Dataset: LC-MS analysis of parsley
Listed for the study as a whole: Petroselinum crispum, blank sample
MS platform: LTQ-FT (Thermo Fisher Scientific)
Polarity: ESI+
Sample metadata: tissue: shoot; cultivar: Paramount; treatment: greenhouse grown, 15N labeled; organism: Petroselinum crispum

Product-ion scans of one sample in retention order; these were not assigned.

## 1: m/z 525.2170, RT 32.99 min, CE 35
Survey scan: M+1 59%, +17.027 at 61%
peak 214.099 2
peak 261.132 3
peak 291.262 2
peak 313.094 2
peak 315.057 3
peak 327.177 9
peak 337.261 2
peak 345.119 48
peak 349.126 2
peak 359.151 4
peak 363.184 31
peak 369.874 4
peak 370.940 2
peak 380.990 4
peak 393.381 12
peak 395.107 3
peak 411.234 2
peak 437.429 3
peak 444.387 7
peak 448.939 7
peak 463.398 3
peak 465.247 9
peak 476.848 7
peak 488.806 5
peak 495.362 6
peak 507.178 100
peak 515.967 3
peak 525.211 2

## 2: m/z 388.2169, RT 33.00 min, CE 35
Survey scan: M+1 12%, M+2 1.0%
peak 132.100 4
peak 151.188 2
peak 161.881 4
peak 167.151 5
peak 205.135 7
peak 209.082 100
peak 210.114 61
peak 211.156 73
peak 225.075 2
peak 226.113 8
peak 228.104 4
peak 251.135 1
peak 269.280 4
peak 272.133 4
peak 309.349 4
peak 330.827 2
peak 337.338 2
peak 344.258 8
peak 345.199 2
peak 346.156 14
peak 347.373 3
peak 357.977 2
peak 362.969 3
peak 372.032 13
peak 372.656 3
peak 380.798 3

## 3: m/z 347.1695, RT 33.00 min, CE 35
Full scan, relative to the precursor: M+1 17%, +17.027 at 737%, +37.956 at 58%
peak 126.127 11
peak 127.005 13
peak 139.096 33
peak 140.126 8
peak 150.044 16
peak 166.872 11
peak 168.078 10
peak 185.118 27
peak 186.111 42
peak 191.210 6
peak 192.202 6
peak 204.756 6
peak 208.031 9
peak 233.244 6
peak 241.187 7
peak 260.095 9
peak 267.123 14
peak 271.953 7
peak 276.896 11
peak 283.891 14
peak 286.290 9
peak 288.310 38
peak 302.089 14
peak 303.795 22
peak 312.208 66
peak 319.209 8
peak 330.310 100
peak 335.931 19

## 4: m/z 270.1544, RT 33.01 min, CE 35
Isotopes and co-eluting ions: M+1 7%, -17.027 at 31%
peak 80.902 3
peak 104.879 4
peak 119.110 5
peak 120.933 4
peak 129.058 2
peak 144.925 17
peak 149.054 2
peak 152.867 100
peak 163.114 2
peak 179.934 8
peak 183.055 6
peak 192.236 2
peak 193.201 5
peak 194.094 3
peak 199.234 5
peak 209.088 3
peak 210.148 9
peak 225.198 21
peak 226.229 8
peak 229.126 30
peak 234.281 4
peak 242.150 8
peak 243.117 21
peak 251.168 4
peak 252.312 17
peak 253.011 6
peak 255.223 8

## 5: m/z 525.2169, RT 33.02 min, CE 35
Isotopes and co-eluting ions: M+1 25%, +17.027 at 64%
peak 168.065 1
peak 178.930 4
peak 192.922 2
peak 310.930 2
peak 318.945 2
peak 321.179 1
peak 327.096 6
peak 343.367 3
peak 345.181 28
peak 349.118 5
peak 362.251 9
peak 363.173 25
peak 369.196 2
peak 377.181 4
peak 383.164 1
peak 395.094 6
peak 403.258 6
peak 437.212 6
peak 438.402 2
peak 447.131 2
peak 448.957 5
peak 453.268 2
peak 463.147 1
peak 475.388 3
peak 479.555 2
peak 481.342 5
peak 489.085 5
peak 507.210 100

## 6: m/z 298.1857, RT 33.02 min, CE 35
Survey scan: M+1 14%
peak 234.993 5
peak 253.129 100
peak 280.238 1
peak 284.030 1

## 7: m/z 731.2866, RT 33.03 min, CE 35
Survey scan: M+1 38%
peak 315.358 20
peak 363.307 21
peak 370.241 11
peak 371.308 18
peak 377.011 17
peak 381.270 18
peak 384.026 26
peak 387.333 21
peak 391.031 33
peak 407.330 54
peak 410.897 13
peak 463.445 32
peak 467.396 12
peak 481.287 13
peak 485.577 17
peak 489.052 13
peak 533.055 25
peak 551.119 35
peak 555.629 27
peak 563.004 17
peak 569.332 33
peak 593.794 42
peak 606.646 100
peak 613.205 25
peak 633.447 47
peak 664.548 31
peak 685.179 27
peak 713.430 49

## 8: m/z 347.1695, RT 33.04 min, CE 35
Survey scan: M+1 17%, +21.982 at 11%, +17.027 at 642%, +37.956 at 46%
peak 110.078 7
peak 116.996 8
peak 133.177 7
peak 138.902 12
peak 140.176 14
peak 152.177 6
peak 156.959 8
peak 158.106 10
peak 158.912 6
peak 168.118 29
peak 169.046 10
peak 184.920 28
peak 186.098 49
peak 204.121 9
peak 225.858 8
peak 232.068 5
peak 234.140 8
peak 264.087 8
peak 265.869 5
peak 276.003 8
peak 288.031 93
peak 295.304 6
peak 302.143 14
peak 312.134 63
peak 321.121 11
peak 330.078 100
peak 331.046 8
peak 339.287 41

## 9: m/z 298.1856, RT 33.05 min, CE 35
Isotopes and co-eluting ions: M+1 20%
peak 235.057 2
peak 253.028 100

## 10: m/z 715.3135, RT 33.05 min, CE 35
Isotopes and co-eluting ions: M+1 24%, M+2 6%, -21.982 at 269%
peak 307.062 2
peak 313.000 1
peak 354.979 4
peak 367.313 2
peak 369.118 100
peak 375.350 1
peak 386.816 1
peak 449.102 1
peak 454.293 2
peak 466.764 1
peak 478.979 1
peak 489.165 2
peak 509.401 2
peak 533.052 3
peak 534.469 1
peak 547.330 2
peak 553.027 5
peak 567.400 2
peak 579.394 2
peak 583.362 4
peak 595.161 3
peak 596.951 3
peak 609.319 2
peak 611.124 2
peak 679.244 1
peak 687.641 3
peak 690.411 2
peak 697.164 18

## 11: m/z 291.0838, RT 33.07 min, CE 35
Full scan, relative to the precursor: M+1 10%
peak 120.904 11
peak 122.916 5
peak 138.982 4
peak 145.019 4
peak 154.069 9
peak 159.105 4
peak 161.172 6
peak 168.954 6
peak 174.177 3
peak 184.895 4
peak 194.803 4
peak 203.131 13
peak 211.174 6
peak 217.168 13
peak 218.868 5
peak 227.137 6
peak 231.096 19
peak 233.052 7
peak 243.067 9
peak 244.976 40
peak 247.090 20
peak 250.822 3
peak 255.233 15
peak 260.190 6
peak 261.187 24
peak 263.065 9
peak 272.236 43
peak 273.204 100

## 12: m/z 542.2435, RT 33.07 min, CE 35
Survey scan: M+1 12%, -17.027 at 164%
peak 276.077 5
peak 282.225 6
peak 284.019 3
peak 285.107 3
peak 287.232 5
peak 288.174 3
peak 338.781 2
peak 339.695 2
peak 345.081 5
peak 355.113 3
peak 361.710 6
peak 366.257 12
peak 368.846 4
peak 379.298 89
peak 380.340 26
peak 381.467 4
peak 420.901 3
peak 425.945 2
peak 444.433 2
peak 461.868 3
peak 466.276 2
peak 504.555 7
peak 506.232 12
peak 507.322 13
peak 523.575 6
peak 524.315 37
peak 525.073 100
peak 533.423 2
